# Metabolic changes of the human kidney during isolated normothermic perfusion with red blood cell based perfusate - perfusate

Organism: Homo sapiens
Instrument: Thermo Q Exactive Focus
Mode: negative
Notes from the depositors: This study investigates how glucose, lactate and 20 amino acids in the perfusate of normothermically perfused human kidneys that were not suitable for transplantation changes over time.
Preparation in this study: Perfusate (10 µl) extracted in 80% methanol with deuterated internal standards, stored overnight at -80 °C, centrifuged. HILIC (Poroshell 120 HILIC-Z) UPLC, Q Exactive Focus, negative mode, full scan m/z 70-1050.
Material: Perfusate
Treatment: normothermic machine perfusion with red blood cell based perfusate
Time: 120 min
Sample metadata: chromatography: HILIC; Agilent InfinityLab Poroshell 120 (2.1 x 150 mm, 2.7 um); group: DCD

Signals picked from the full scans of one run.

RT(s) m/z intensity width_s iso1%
724 173.282 7.9e4 4 -
724 157.087 6.6e4 4 -
724 568.840 4.6e4 1 -
725 740.802 1.7e5 11 -
725 414.980 1.7e5 12 -
725 545.862 5.1e4 7 -
725 343.820 4.0e4 3 -
725 147.066 3.6e4 2 -
725 171.139 1.2e5 5 -
725 721.824 1.0e5 7 -
725 916.760 8.0e4 3 -
725 327.839 6.1e4 9 -
725 254.371 5.6e4 21 -
725 166.023 4.9e4 3 -
725 633.843 9.4e4 8 -
725 199.957 7.3e4 8 -
726 175.006 1.3e5 12 -
726 167.057 1.0e5 32 -
726 828.781 8.2e4 2 -
726 136.991 5.1e4 10 -
726 311.352 4.1e4 3 -
726 565.843 1.0e5 12 -
726 116.071 7.9e4 14 -
726 79.957 4.4e4 8 -
726 430.298 2.9e4 3 -
726 205.159 5.5e4 3 -
726 123.989 4.0e4 6 -
726 122.033 3.9e4 4 -
726 83.033 3.1e4 10 -
727 313.356 7.0e4 6 -
727 797.890 5.2e4 10 -
727 274.938 4.4e4 15 -
727 445.794 3.3e4 3 -
727 287.397 4.1e4 2 -
727 288.083 3.6e4 7 -
727 389.880 1.7e5 16 -
727 566.839 1.5e5 12 -
727 241.012 1.3e5 12 -
727 652.821 7.3e4 5 -
727 125.900 3.5e4 6 -
728 213.916 2.1e5 17 -
728 452.936 5.7e4 7 -
728 847.760 5.0e4 7 -
728 759.780 3.9e4 9 -
728 174.909 1.1e5 3 -
728 157.087 7.4e4 3 -
728 621.929 7.3e4 6 -
728 350.744 6.8e4 6 -
728 176.655 5.9e4 2 -
728 430.832 5.4e4 9 -
728 153.992 4.0e4 2 -
729 125.900 4.8e4 3 -
729 113.024 3.2e4 16 -
729 185.941 6.9e4 3 -
729 117.928 3.8e4 6 -
729 143.035 3.7e4 11 -
729 325.184 3.4e4 5 -
729 135.971 1.8e5 53 -
729 276.972 9.9e4 12 -
729 76.979 9.3e4 4 -
729 187.107 8.7e4 7 -
729 348.000 3.5e4 5 -
730 171.139 9.3e4 7 -
730 134.865 5.2e4 7 -
730 624.777 4.5e4 2 -
730 224.096 5.2e4 4 -
730 147.066 4.3e4 7 -
730 86.975 4.2e4 3 -
730 351.097 6.6e4 4 -
730 199.171 6.2e4 5 -
730 212.996 4.3e4 3 -
730 140.011 4.2e4 12 -
730 245.015 3.4e4 4 -
730 258.944 3.1e4 3 -
731 174.907 1.2e5 5 -
731 778.756 8.6e4 11 -
731 96.977 4.9e4 13 -
731 122.025 3.7e4 3 -
731 85.999 3.5e4 7 -
731 75.009 3.4e4 7 -
731 121.041 3.0e4 7 -
731 175.007 1.0e5 4 -
731 157.087 6.7e4 4 -
731 274.932 2.1e5 15 -
731 123.902 1.2e5 26 -
731 240.020 8.1e4 10 -
731 174.012 7.5e4 15 -
731 597.974 4.9e4 7 -
731 276.886 3.7e4 3 -
731 809.804 2.8e4 3 -
732 312.869 1.3e5 11 -
732 258.918 8.1e4 9 -
732 675.961 7.8e4 5 -
732 501.995 6.5e4 15 -
732 604.794 6.5e4 12 -
732 119.069 5.4e4 17 -
732 125.900 5.3e4 3 -
732 444.796 4.7e4 7 -
732 560.776 4.3e4 9 -
732 256.966 3.8e4 7 -
732 151.039 3.0e4 3 -
732 171.006 5.3e4 3 -
732 177.964 5.3e4 3 -
732 120.012 4.0e4 9 -
732 79.957 3.3e4 2 -
732 194.946 7.3e4 12 -
732 119.976 3.8e4 15 -
733 428.830 2.0e5 12 -
733 186.077 5.2e4 4 -
733 95.986 5.1e4 8 -
733 816.711 4.9e4 10 -
733 446.027 4.2e4 3 -
733 123.989 3.7e4 8 -
733 144.973 3.3e4 6 -
733 348.104 9.3e4 6 -
733 172.958 6.6e4 6 -
733 671.799 6.2e4 5 -
733 152.035 6.0e4 17 -
733 140.986 4.6e4 16 -
733 151.051 4.4e4 3 -
733 445.793 3.8e4 9 -
733 115.007 2.6e5 2 -
733 346.856 1.2e5 10 -
733 481.987 7.3e4 12 -
733 342.316 6.8e4 13 -
733 583.818 5.1e4 9 -
733 199.957 4.9e4 5 -
733 350.739 4.6e4 6 -
733 352.943 4.5e4 5 -
733 288.083 4.3e4 5 -
733 399.838 3.0e4 9 -
734 175.021 2.1e5 1 -
734 173.282 7.9e4 9 -
734 176.655 7.6e4 4 -
734 143.071 6.4e4 17 -
734 241.217 5.5e4 19 -
734 248.889 4.4e4 5 -
734 290.889 2.2e5 14 -
734 294.903 5.0e4 8 -
734 476.858 3.9e4 5 -
734 98.972 3.3e4 8 -
734 406.876 3.0e4 10 -
734 294.894 2.9e4 5 -
734 464.788 2.6e5 11 -
734 467.047 1.2e5 11 -
734 445.079 8.2e4 15 -
734 87.045 5.4e4 22 -
734 430.298 4.9e4 10 -
734 642.750 3.3e4 3 -
734 79.957 3.2e4 3 -
735 196.895 6.1e4 9 -
735 296.873 4.8e4 13 -
735 212.996 4.3e4 4 -
735 444.796 3.0e4 3 -
735 384.055 1.9e5 14 15
735 174.907 9.9e4 6 -
735 466.787 6.6e4 9 -
735 272.063 6.3e4 18 -
735 309.900 6.2e4 14 -
735 236.861 4.3e4 6 -
735 119.070 4.2e4 6 -
735 230.913 4.1e4 4 -
735 252.892 3.7e4 4 -
735 678.706 3.3e4 3 -
735 139.975 1.5e5 12 -
735 212.957 1.4e5 11 -
735 408.866 1.3e5 10 -
735 640.751 1.0e5 9 -
735 187.107 8.9e4 14 -
735 386.034 5.8e4 14 -
735 410.845 5.7e4 11 -
735 160.968 5.5e4 10 -
735 98.967 5.5e4 13 -
736 171.006 4.9e4 2 -
736 427.835 4.3e4 12 -
736 253.217 3.7e4 3 -
736 192.957 2.5e5 14 -
736 214.916 1.9e5 16 -
736 250.868 1.5e5 12 -
736 116.959 8.8e4 8 -
736 290.934 4.0e4 12 -
736 153.992 3.4e4 7 -
736 160.949 1.4e5 12 -
736 311.893 9.8e4 12 -
736 125.900 4.1e4 5 -
736 245.015 3.7e4 3 -
737 348.845 8.6e4 11 -
737 344.319 8.2e4 9 -
737 139.994 7.2e4 14 -
737 186.077 6.4e4 4 -
737 111.947 5.6e4 15 -
737 272.879 5.1e4 12 -
737 79.957 4.5e4 3 -
737 350.742 3.4e4 3 -
737 446.073 7.5e4 8 -
737 157.043 6.5e4 8 -
737 154.966 4.1e4 5 -
737 311.169 4.0e4 3 -
737 311.352 3.5e4 4 -
737 148.096 3.4e4 4 -
